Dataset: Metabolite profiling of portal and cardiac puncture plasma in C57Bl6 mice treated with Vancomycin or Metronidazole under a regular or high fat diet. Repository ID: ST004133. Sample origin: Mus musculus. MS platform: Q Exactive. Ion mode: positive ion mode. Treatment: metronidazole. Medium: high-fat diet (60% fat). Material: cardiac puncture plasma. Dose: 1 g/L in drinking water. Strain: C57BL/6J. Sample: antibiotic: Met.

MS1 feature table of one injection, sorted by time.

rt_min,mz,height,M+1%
4.58,162.054,1.9e5,-
4.59,146.979,2.5e5,-
4.60,134.044,8.8e5,-
4.60,220.018,5.4e5,9
4.60,233.040,1.8e5,-
4.60,176.054,2.0e6,7
4.60,158.044,7.4e5,-
4.60,456.332,1.9e5,20
4.61,190.070,1.7e6,7
4.61,83.060,7.7e5,5
4.61,172.059,4.5e5,8
4.61,203.051,2.0e5,-
4.61,222.015,2.0e5,-
4.61,201.159,4.0e5,13
4.61,148.059,2.0e5,-
4.62,83.060,7.2e5,-
4.63,130.049,1.6e6,6
4.63,140.106,4.8e5,-
4.64,332.328,1.0e6,25
4.64,118.049,4.6e5,-
4.64,285.088,4.5e5,-
4.64,706.146,2.9e5,31
4.64,137.045,2.5e5,-
4.64,210.096,2.0e5,-
4.64,76.039,3.4e5,-
4.64,122.096,2.2e5,-
4.65,304.297,1.6e6,22
4.65,162.075,4.6e5,-
4.65,262.072,2.8e5,15
4.65,85.028,6.1e5,6
4.65,276.072,3.3e5,-
4.65,228.267,2.3e5,-
4.65,204.086,1.6e5,-
4.66,83.060,7.6e5,-
4.66,102.127,6.9e5,-
4.66,131.162,2.6e5,-
4.66,368.422,1.9e5,31
4.66,186.221,3.9e5,12
4.67,262.178,5.7e5,17
4.67,127.038,5.2e5,9
4.67,261.129,3.0e5,16
4.67,240.150,1.9e5,-
4.67,85.028,6.9e5,-
4.67,145.049,5.4e5,-
4.67,259.073,2.0e5,-
4.68,97.028,3.3e5,-
4.69,81.025,2.2e6,-
4.69,245.065,4.5e5,-
4.70,122.043,1.7e5,-
4.71,126.021,2.5e6,-
4.71,198.042,3.6e5,-
4.71,337.270,2.8e5,-
4.72,157.027,1.5e6,-
4.72,168.031,1.5e6,-
4.72,83.015,7.9e5,-
4.72,226.036,7.8e5,-
4.72,139.052,3.1e5,-
4.72,480.275,3.2e5,-
4.73,640.581,6.0e5,-
4.73,160.142,1.0e6,-
4.75,239.147,2.7e6,-
4.75,168.064,1.2e6,-
4.75,218.047,8.8e5,-
4.77,160.202,4.9e5,-
4.77,284.204,4.9e5,-
4.77,190.070,3.9e5,-
4.77,256.174,1.1e6,-
4.77,240.179,9.9e5,-
4.77,640.574,9.4e5,-
4.77,161.026,5.6e5,-
4.77,226.127,5.6e5,-
4.78,408.476,3.7e5,-
4.78,160.033,1.6e6,-
4.78,233.062,9.1e5,-
4.80,139.053,3.5e5,-
4.81,160.140,9.7e5,-
4.81,160.081,3.7e5,-
4.81,533.538,4.0e5,-
4.82,195.122,2.2e6,-
4.82,168.064,1.0e6,-
4.82,640.565,8.8e5,-
4.83,83.015,6.5e5,-
4.85,408.475,4.3e5,-
4.86,151.060,4.4e5,-
4.86,533.526,3.8e5,-
4.86,160.033,7.1e5,-
4.87,640.586,5.3e5,-
4.87,160.142,5.6e5,-
4.87,175.001,2.7e5,-
4.87,160.024,2.5e5,-
4.89,640.577,6.3e5,-
4.89,160.202,2.0e5,-
4.90,391.099,8.0e5,-
4.90,171.148,4.9e5,-
4.90,137.039,7.8e5,-
4.90,181.089,7.0e5,-
4.91,408.504,2.9e5,-
4.91,273.082,3.8e5,-
4.91,160.083,1.8e5,-
4.93,616.172,4.1e5,-
4.93,109.028,5.4e5,-
4.94,271.090,1.2e6,-
4.94,162.075,9.4e5,-
4.94,427.105,3.5e5,-
4.94,386.143,3.3e5,-
4.95,163.059,1.8e6,-
4.95,410.048,3.1e5,-
4.95,307.041,4.0e5,-
4.96,175.047,1.7e5,-
4.96,144.065,4.2e5,-
4.97,85.028,1.9e6,-
4.97,383.113,6.2e5,-
4.97,366.099,5.3e5,-
4.97,200.100,5.2e5,-
4.97,290.074,4.8e5,-
4.97,160.144,3.0e5,-
4.97,79.039,3.5e5,-
4.98,275.991,3.6e5,-
4.98,365.103,3.0e5,-
4.98,138.042,1.5e6,-
4.98,127.038,1.4e6,-
4.98,580.412,3.0e5,-
4.98,270.083,2.6e5,-
4.98,154.049,2.4e6,-
4.98,154.068,2.2e6,-
4.98,244.077,1.3e6,-
4.98,136.039,1.1e6,-
4.98,360.147,4.0e5,-
4.98,219.025,3.6e5,-
4.98,319.136,3.3e5,-
4.98,177.065,3.0e5,-
4.98,652.532,2.7e5,-
4.98,126.021,2.4e5,-
4.99,344.080,1.1e6,-
4.99,97.028,9.0e5,-
4.99,169.027,2.8e5,-
5.00,155.052,2.1e5,-
5.00,651.529,4.3e5,-
5.00,155.069,2.2e5,-
5.00,99.043,1.7e5,-
5.01,625.514,9.6e5,-
5.01,244.153,3.6e5,-
5.01,154.062,3.4e5,-
5.01,223.987,1.8e5,-
5.02,583.319,1.6e5,-
5.02,160.145,1.7e5,-
5.02,626.517,4.6e5,-
5.02,613.514,2.3e5,-
5.02,624.501,2.1e5,-
5.04,227.149,9.8e5,-
5.04,623.498,3.4e5,-
5.04,204.085,2.4e5,-
5.04,146.979,3.1e5,-
5.04,551.893,1.8e5,-
5.05,599.499,2.3e6,47
5.06,383.113,2.3e5,-
5.06,689.485,2.4e5,-
5.06,140.999,5.1e5,-
5.06,126.054,1.8e5,-
5.07,522.872,2.3e5,-
5.07,151.096,7.9e5,-
5.07,262.163,2.8e5,-
5.07,181.052,2.7e5,-
5.08,342.137,3.7e5,-
5.08,240.151,1.8e5,-
5.08,601.515,7.8e5,47
5.08,551.392,3.4e5,-
5.08,631.946,2.4e5,-
5.08,474.324,1.9e5,-
5.09,603.530,2.1e6,38
5.09,136.061,1.5e6,-
5.09,152.056,3.6e5,-
5.09,660.465,2.2e5,-
5.09,269.099,7.3e5,-
5.09,466.172,2.5e5,-
5.09,483.373,1.8e5,-
5.10,74.096,1.5e6,-
5.10,522.371,2.9e5,21
5.11,85.039,2.3e5,-
5.11,168.122,2.0e5,-
5.11,80.020,2.3e6,-
5.11,575.499,1.5e6,39
5.11,631.444,3.9e5,-
5.11,202.052,3.1e5,-
5.11,456.150,2.8e5,-
5.11,577.513,2.4e5,45
5.11,130.049,1.7e5,-
5.12,172.096,5.1e5,-
5.12,190.106,3.8e5,-
5.12,226.127,2.1e5,-
5.13,130.060,4.4e5,-
5.13,493.350,2.5e5,39
5.15,391.098,5.4e5,-
5.15,256.067,1.9e5,-
5.15,291.068,1.7e5,-
5.15,74.096,1.8e6,-
5.15,307.024,3.2e5,-
5.15,711.498,1.8e5,88
5.15,602.425,3.8e5,81
5.16,80.020,1.8e6,-
